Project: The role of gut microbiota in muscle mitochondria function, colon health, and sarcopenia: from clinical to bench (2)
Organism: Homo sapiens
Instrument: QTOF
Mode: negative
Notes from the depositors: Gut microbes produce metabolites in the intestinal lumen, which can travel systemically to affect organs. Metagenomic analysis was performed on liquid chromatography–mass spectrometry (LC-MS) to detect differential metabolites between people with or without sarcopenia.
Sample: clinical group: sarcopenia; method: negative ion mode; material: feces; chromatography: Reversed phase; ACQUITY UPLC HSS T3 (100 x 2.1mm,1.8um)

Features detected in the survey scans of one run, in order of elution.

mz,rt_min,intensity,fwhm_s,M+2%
227.092,3.05,3.0e2,2,-
599.236,3.07,1.1e3,3,-
363.119,3.07,9.0e2,3,-
369.190,3.07,7.7e2,2,-
243.124,3.07,5.2e2,12,-
181.049,3.07,3.9e2,2,-
537.245,3.07,7.2e2,3,-
115.077,3.07,4.4e2,3,-
185.108,3.07,4.2e2,2,-
241.104,3.07,3.2e2,2,-
349.139,3.08,8.6e2,3,-
259.118,3.08,6.7e2,5,-
251.095,3.08,6.3e2,4,-
116.051,3.08,4.6e2,2,-
245.033,3.08,3.3e2,3,-
97.066,3.09,8.7e2,3,-
289.071,3.09,6.4e2,3,-
392.098,3.09,3.6e2,3,-
151.040,3.11,6.2e2,3,-
231.087,3.11,5.0e2,2,-
109.030,3.11,4.7e2,5,-
1036.994,3.11,2.9e2,3,-
399.038,3.12,6.9e2,5,-
222.830,3.12,3.6e2,4,-
269.102,3.12,4.8e2,2,-
475.087,3.13,1.1e3,11,-
274.075,3.13,3.0e2,2,-
287.057,3.14,1.0e3,5,-
359.116,3.14,5.4e2,2,-
227.102,3.14,5.0e2,2,-
299.056,3.15,8.3e2,4,-
317.066,3.15,8.1e2,5,-
382.077,3.15,5.4e2,5,-
315.049,3.15,3.7e2,4,-
59.015,3.15,3.6e2,5,-
165.912,3.15,3.0e2,3,-
369.191,3.16,6.3e2,3,-
393.893,3.16,2.9e2,8,-
124.891,3.16,2.5e2,6,-
411.106,3.17,9.6e2,2,-
599.236,3.17,8.0e2,3,-
438.127,3.17,7.9e2,3,-
375.130,3.17,7.6e2,3,-
255.088,3.17,6.7e2,3,-
537.246,3.17,5.6e2,2,-
227.129,3.17,5.8e2,3,-
185.109,3.17,5.5e2,2,-
232.975,3.17,2.9e2,3,-
283.082,3.18,1.1e3,3,-
217.107,3.18,9.8e2,4,-
172.098,3.18,7.4e2,5,-
477.103,3.18,7.1e2,12,-
261.134,3.18,6.0e2,5,-
145.862,3.18,3.9e2,12,-
250.108,3.19,6.7e2,2,-
718.299,3.20,1.1e3,3,-
311.114,3.20,4.9e2,3,-
294.101,3.21,1.4e3,3,-
391.138,3.21,4.4e2,2,-
196.062,3.21,3.2e2,2,-
215.086,3.21,3.1e2,5,-
384.935,3.21,2.8e2,7,-
331.118,3.21,1.2e3,3,-
394.114,3.21,7.9e2,3,-
367.095,3.21,5.8e2,3,-
165.020,3.21,3.8e2,11,-
177.845,3.21,3.3e2,9,-
499.253,3.22,7.3e2,3,-
361.149,3.22,6.9e2,2,-
347.122,3.22,5.7e2,4,-
401.240,3.22,5.5e2,2,-
524.282,3.22,4.9e2,3,-
236.056,3.22,4.5e2,2,-
281.106,3.23,7.4e2,3,-
245.013,3.23,7.1e2,4,-
365.972,3.23,6.0e2,3,-
403.946,3.23,4.8e2,4,-
401.949,3.23,4.5e2,3,-
408.093,3.23,3.1e2,5,-
197.903,3.23,3.0e2,9,-
955.970,3.23,2.9e2,3,-
231.069,3.24,1.2e3,3,-
259.071,3.24,4.4e2,27,-
222.830,3.24,3.2e2,6,-
285.171,3.25,7.4e2,3,-
363.118,3.25,3.6e2,3,-
227.103,3.26,7.7e2,3,-
223.841,3.26,4.1e2,53,-
232.975,3.26,2.8e2,6,-
333.134,3.26,3.6e2,2,-
179.841,3.26,3.1e2,22,-
203.093,3.27,3.4e2,2,-
194.928,3.28,7.6e2,91,-
318.066,3.28,6.0e2,2,-
335.077,3.29,8.0e2,4,-
137.061,3.29,5.5e2,2,-
281.060,3.29,3.5e2,2,-
215.092,3.30,1.0e3,6,-
349.092,3.30,7.0e2,2,-
143.071,3.31,8.6e2,53,-
288.062,3.31,6.6e2,5,-
199.097,3.31,5.6e2,49,-
170.884,3.31,4.5e2,101,-
141.017,3.31,2.6e2,3,-
229.144,3.31,4.9e2,2,-
343.081,3.31,3.7e2,5,-
108.046,3.32,6.6e2,3,-
416.133,3.32,4.1e2,2,-
395.090,3.33,6.0e2,3,-
380.155,3.33,4.8e2,2,-
955.968,3.33,3.3e2,12,-
115.077,3.34,7.9e2,3,-
121.029,3.34,4.5e2,4,-
227.129,3.34,4.5e2,5,-
437.145,3.35,5.7e2,3,-
408.092,3.35,3.6e2,3,-
277.129,3.36,8.1e2,6,-
164.071,3.36,4.4e2,2,-
131.071,3.36,4.4e2,8,-
165.020,3.36,3.4e2,2,-
317.138,3.36,1.3e3,3,-
388.001,3.36,6.2e2,3,-
499.253,3.36,6.2e2,6,-
353.115,3.36,6.0e2,2,-
380.136,3.36,5.7e2,3,-
107.051,3.36,4.4e2,2,-
144.045,3.37,1.5e3,3,-
257.129,3.37,1.4e3,3,-
517.285,3.38,5.2e2,2,-
222.831,3.38,3.6e2,7,-
599.296,3.38,3.6e2,5,-
195.932,3.38,3.0e2,6,-
245.048,3.39,6.2e2,4,-
225.927,3.39,5.6e2,60,-
172.098,3.39,5.5e2,3,-
145.862,3.39,3.6e2,6,-
164.836,3.40,1.2e3,97,-
335.126,3.40,8.1e2,2,-
459.992,3.40,4.1e2,2,-
223.843,3.40,3.2e2,4,-
355.107,3.40,2.7e2,3,-
201.113,3.41,9.9e2,4,-
239.059,3.41,4.3e2,4,-
59.015,3.41,4.1e2,12,-
546.254,3.41,1.4e3,3,-
543.279,3.41,7.5e2,2,-
519.235,3.41,7.5e2,7,-
165.913,3.41,3.0e2,3,-
220.847,3.41,2.9e2,3,-
259.118,3.43,7.9e2,6,-
367.095,3.43,4.7e2,3,-
429.086,3.44,6.1e2,2,-
444.222,3.44,4.3e2,3,-
229.107,3.44,2.9e2,5,-
394.114,3.45,1.4e3,3,-
441.247,3.45,3.2e2,2,-
209.085,3.46,7.3e2,3,-
345.097,3.46,4.1e2,6,-
501.268,3.46,4.0e2,2,-
173.081,3.46,3.0e2,4,-
254.103,3.46,6.3e2,4,-
209.949,3.46,5.3e2,29,-
269.102,3.46,5.1e2,4,-
394.171,3.46,4.7e2,2,-
363.118,3.47,6.3e2,2,-
261.133,3.47,2.5e2,3,-
388.001,3.48,7.8e2,4,-
185.039,3.48,6.7e2,7,-
309.100,3.48,5.0e2,13,-
59.015,3.48,4.0e2,16,-
185.082,3.48,3.0e2,3,-
238.072,3.49,5.3e2,2,-
119.037,3.49,3.7e2,14,-
454.092,3.49,3.4e2,2,-
171.102,3.50,5.3e2,7,-
566.225,3.50,5.3e2,3,-
172.099,3.50,4.8e2,2,-
488.097,3.50,3.9e2,2,-
333.061,3.50,3.5e2,8,-
288.088,3.51,7.4e2,2,-
607.238,3.51,7.2e2,3,-
561.311,3.51,7.2e2,3,-
407.091,3.51,6.0e2,3,-
560.236,3.51,3.2e2,2,-
500.254,3.51,2.9e2,3,-
645.254,3.51,1.4e3,3,-
373.176,3.51,8.5e2,3,-
201.834,3.51,4.4e2,34,-
411.040,3.51,3.8e2,4,-
659.270,3.52,8.1e2,4,-
232.059,3.52,7.8e2,5,-
146.061,3.52,6.2e2,2,-
341.087,3.52,5.5e2,2,-
377.064,3.52,5.2e2,2,-
367.988,3.52,4.4e2,2,-
413.053,3.52,3.9e2,3,-
403.964,3.52,3.8e2,2,-
190.051,3.53,1.2e3,3,-
404.082,3.53,9.6e2,3,-
171.066,3.53,5.1e2,8,-
586.357,3.53,3.9e2,3,-
127.077,3.54,6.7e2,6,-
222.952,3.54,5.5e2,86,-
195.102,3.54,5.3e2,2,-
369.985,3.54,3.3e2,2,-
583.383,3.54,3.2e2,3,-
363.951,3.54,3.1e2,2,-
559.339,3.54,2.9e2,2,-
209.046,3.55,1.5e3,10,-
215.092,3.55,1.3e3,4,-
213.964,3.55,9.5e2,5,-
227.128,3.56,7.8e2,3,-
325.139,3.56,5.7e2,4,-
983.990,3.56,3.0e2,18,-
327.087,3.56,4.0e2,2,-
206.082,3.56,3.3e2,2,-
323.901,3.57,8.0e2,3,-
504.225,3.57,4.6e2,2,-
229.108,3.57,3.6e2,5,-
285.928,3.58,1.6e3,4,-
244.043,3.58,9.5e2,3,-
279.015,3.58,7.0e2,2,-
260.009,3.58,5.7e2,2,-
284.071,3.58,5.5e2,2,-
217.024,3.58,5.0e2,3,-
287.925,3.58,4.1e2,20,-
257.035,3.58,3.8e2,2,-
287.185,3.60,8.7e2,3,-
401.948,3.60,6.0e2,2,-
348.166,3.60,4.6e2,2,-
400.139,3.61,9.2e2,3,-
365.972,3.61,7.1e2,2,-
403.946,3.61,5.2e2,2,-
367.969,3.61,4.9e2,3,-
446.011,3.61,3.5e2,3,-
463.133,3.61,6.1e2,3,-
89.007,3.61,2.9e2,9,-
215.128,3.61,2.6e2,5,-
329.102,3.62,1.5e3,3,-
365.079,3.62,9.5e2,4,-
422.127,3.62,5.6e2,4,-
605.336,3.62,4.2e2,2,-
201.835,3.62,3.8e2,13,-
392.098,3.63,1.5e3,4,-
389.123,3.63,1.2e3,3,-
273.117,3.63,8.4e2,4,-
259.118,3.63,6.8e2,5,-
247.155,3.63,5.3e2,8,-
603.326,3.63,5.2e2,2,-
121.030,3.63,5.2e2,5,-
192.958,3.63,4.2e2,83,-
367.077,3.63,4.0e2,2,-
119.053,3.65,1.3e3,26,-
189.857,3.65,3.0e2,8,-
323.160,3.66,1.4e3,3,-
217.108,3.66,1.1e3,4,-
407.133,3.66,8.7e2,4,-
261.161,3.66,5.5e2,2,-
403.963,3.66,5.4e2,2,-
470.128,3.66,4.1e2,2,-
333.099,3.66,3.6e2,2,-
325.897,3.66,9.1e2,3,-
367.987,3.66,6.7e2,3,-
405.960,3.66,5.2e2,3,-
379.178,3.66,5.1e2,3,-
386.155,3.66,5.0e2,2,-
181.123,3.66,4.5e2,2,-
369.984,3.66,4.2e2,2,-
145.861,3.66,2.5e2,5,-
136.077,3.67,1.2e3,3,-
277.155,3.67,1.1e3,3,-
327.894,3.67,6.8e2,3,-
328.091,3.67,5.6e2,2,-
138.056,3.67,5.4e2,3,-
483.096,3.67,4.4e2,2,-
393.129,3.67,4.0e2,4,-
419.112,3.68,8.3e2,3,-
303.136,3.68,6.5e2,2,-
552.206,3.68,6.3e2,6,-
330.134,3.68,5.1e2,5,-
396.129,3.68,4.6e2,3,-
525.188,3.68,4.2e2,2,-
394.116,3.68,3.8e2,2,-
549.232,3.68,3.8e2,3,-
137.061,3.68,3.1e2,3,-
367.175,3.69,5.9e2,2,-
333.135,3.70,7.3e2,4,-
403.946,3.70,3.3e2,2,-
181.086,3.71,6.8e2,3,-
527.203,3.71,6.4e2,3,-
365.972,3.71,5.2e2,2,-
281.248,3.71,4.6e2,207,-
554.222,3.71,6.5e2,3,-
195.933,3.71,3.6e2,7,-
319.175,3.71,3.3e2,3,-
983.989,3.71,2.7e2,4,-
426.187,3.72,1.0e3,3,-
572.288,3.72,4.4e2,2,-
269.951,3.72,3.9e2,20,-
955.968,3.72,3.3e2,24,-
309.039,3.72,3.1e2,17,-
564.265,3.73,6.1e2,2,-
287.186,3.73,5.0e2,2,-
311.057,3.73,2.6e2,5,-
355.104,3.74,1.4e3,3,-
205.053,3.74,6.7e2,2,-
201.802,3.74,3.9e2,44,-
372.177,3.74,2.9e2,3,-
177.845,3.74,2.8e2,7,-
311.114,3.75,4.6e2,2,-
349.165,3.75,8.6e2,3,-
261.134,3.75,8.1e2,4,-
481.243,3.75,7.0e2,2,-
220.846,3.75,2.6e2,6,-
351.147,3.76,7.3e2,4,-
183.102,3.76,6.7e2,2,-
206.082,3.76,5.8e2,2,-
333.922,3.76,5.6e2,2,-
297.946,3.76,5.5e2,2,-
195.064,3.76,4.0e2,2,-
111.082,3.77,1.4e3,3,-
311.149,3.77,1.1e3,3,-
120.046,3.77,5.1e2,2,-
164.035,3.77,5.1e2,3,-
317.158,3.77,4.9e2,3,-
497.180,3.77,4.5e2,6,-
335.920,3.77,4.5e2,2,-
285.134,3.77,4.3e2,2,-
229.107,3.77,4.1e2,6,-
299.943,3.77,3.6e2,2,-
605.228,3.77,3.5e2,2,-
295.121,3.78,9.2e2,3,-
359.076,3.78,7.6e2,11,-
503.190,3.79,8.5e2,4,-
259.816,3.79,6.8e2,84,-
308.116,3.79,5.3e2,2,-
478.097,3.79,5.1e2,3,-
224.826,3.79,3.7e2,9,-
141.017,3.79,2.9e2,5,-
158.847,3.79,2.8e2,3,-
259.118,3.80,7.6e2,3,-
461.107,3.80,1.0e3,6,-
286.166,3.80,6.8e2,2,-
459.092,3.80,6.0e2,5,-
99.082,3.80,5.5e2,45,-
483.259,3.80,4.3e2,2,-
209.949,3.81,5.1e2,14,-
329.102,3.81,4.0e2,4,-
145.862,3.81,3.1e2,3,-
225.113,3.81,2.9e2,4,-
163.040,3.82,7.3e2,3,-
227.129,3.82,4.5e2,5,-
59.015,3.82,4.3e2,13,-
222.831,3.82,4.1e2,20,-
505.208,3.82,4.1e2,9,-
286.035,3.82,3.6e2,6,-
412.103,3.82,3.4e2,8,-
219.124,3.82,3.1e2,5,-
361.092,3.83,1.0e3,6,-
357.118,3.83,8.1e2,3,-
416.133,3.83,3.3e2,5,-
323.077,3.83,2.7e2,3,-
275.149,3.84,8.6e2,3,-
257.009,3.84,7.3e2,6,-
361.222,3.85,8.6e2,8,-
427.952,3.85,6.7e2,3,-
366.081,3.85,5.0e2,2,-
401.055,3.85,3.6e2,3,-
455.134,3.85,2.9e2,3,-
466.001,3.85,9.0e2,3,-
347.075,3.85,7.7e2,4,-
548.269,3.85,7.2e2,5,-
218.086,3.85,6.7e2,3,-
605.258,3.85,5.6e2,2,-
429.948,3.85,4.2e2,2,-
414.099,3.85,3.0e2,2,-
323.147,3.86,1.3e3,4,-
421.114,3.86,1.3e3,3,-
391.058,3.86,1.2e3,3,-
402.108,3.86,1.1e3,3,-
625.318,3.86,1.0e3,2,-
430.025,3.86,9.7e2,3,-
392.051,3.86,7.8e2,4,-
239.165,3.86,6.6e2,2,-
141.092,3.86,5.6e2,2,-
444.072,3.86,5.6e2,3,-
203.129,3.86,4.6e2,3,-
401.090,3.86,3.2e2,2,-
359.122,3.87,9.3e2,3,-
437.080,3.87,5.8e2,3,-
641.282,3.87,5.6e2,2,-
231.123,3.87,5.5e2,9,-
393.059,3.87,5.1e2,3,-
405.117,3.87,3.7e2,3,-
449.123,3.87,2.7e2,2,-
248.093,3.88,7.2e2,4,-
243.160,3.88,6.2e2,2,-
424.217,3.88,3.9e2,3,-
410.107,3.88,3.7e2,3,-
123.009,3.88,3.3e2,2,-
